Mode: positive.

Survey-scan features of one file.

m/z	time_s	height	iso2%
183.810	583	3.9e5	-
80.973	583	3.1e5	-
115.050	583	3.0e5	-
151.068	583	2.4e5	-
353.096	583	1.8e5	-
113.107	583	1.8e5	-
249.108	583	1.7e5	-
331.126	583	1.5e5	-
536.165	583	1.4e5	-
125.071	585	3.7e5	-
71.073	585	3.1e5	-
166.063	585	2.8e5	-
405.095	585	1.9e5	-
420.072	585	1.4e5	-
469.658	586	1.5e5	-
572.187	588	2.7e5	-
367.115	588	2.7e5	-
166.026	588	1.9e5	-
187.081	589	2.7e5	-
353.108	589	2.5e5	-
329.005	589	2.0e5	-
184.050	589	1.8e5	-
264.047	589	1.7e5	-
313.143	589	1.4e5	-
413.108	589	1.1e5	-
128.143	589	8.5e4	-
184.098	591	2.1e5	-
184.044	591	2.0e5	-
184.144	591	1.6e5	-
366.951	591	1.1e5	-
86.060	591	8.7e4	-
87.092	591	5.4e4	-
170.096	592	1.6e5	-
336.140	592	1.6e5	-
284.032	592	1.5e5	-
81.045	592	1.0e5	-
99.055	592	6.5e4	-
446.068	594	1.6e5	-
129.139	594	1.2e5	-
102.068	594	1.0e5	-
304.060	594	8.7e4	-
129.102	594	7.9e4	-
98.984	595	4.6e5	-
146.165	595	3.7e5	-
116.034	595	3.5e5	-
86.096	595	3.5e5	-
230.140	595	1.6e5	-
307.063	595	1.6e5	-
383.038	595	1.0e5	-
90.055	595	1.0e5	-
127.050	595	5.6e4	-
189.196	597	2.8e5	-
263.049	597	1.7e5	-
157.061	597	9.8e4	-
228.027	597	8.4e4	-
441.163	597	8.1e4	-
135.042	597	7.7e4	-
129.066	597	7.4e4	-
132.077	597	7.3e4	-
238.092	597	5.6e4	-
390.072	597	5.2e4	-
143.082	597	4.7e4	-
74.024	598	1.6e5	-
195.123	598	1.5e5	-
92.046	598	9.1e4	-
72.081	598	8.7e4	-
358.121	598	7.0e4	-
419.060	598	6.7e4	-
295.113	598	6.2e4	-
298.039	598	4.3e4	-
263.054	600	2.3e5	-
364.072	600	1.5e5	-
400.050	600	1.3e5	-
306.058	600	8.1e4	-
160.097	600	4.4e4	-
378.068	601	4.5e5	-
195.003	601	2.3e5	-
386.054	601	1.2e5	-
280.102	601	9.5e4	-
183.811	601	8.8e4	-
189.051	601	8.6e4	-
264.054	601	7.9e4	-
356.086	601	7.3e4	-
450.117	601	6.7e4	-
261.060	601	4.6e4	-
157.080	601	3.9e4	-
398.081	602	9.0e4	-
633.083	602	7.1e4	-
262.092	602	5.7e4	-
250.999	602	4.6e4	-
394.078	602	4.2e4	-
611.102	604	1.7e5	-
101.060	604	7.9e4	-
140.011	604	6.5e4	-
346.047	604	5.4e4	-
138.055	605	1.3e5	-
301.052	605	1.2e5	-
232.093	605	1.1e5	-
216.985	605	9.2e4	-
181.083	605	8.5e4	-
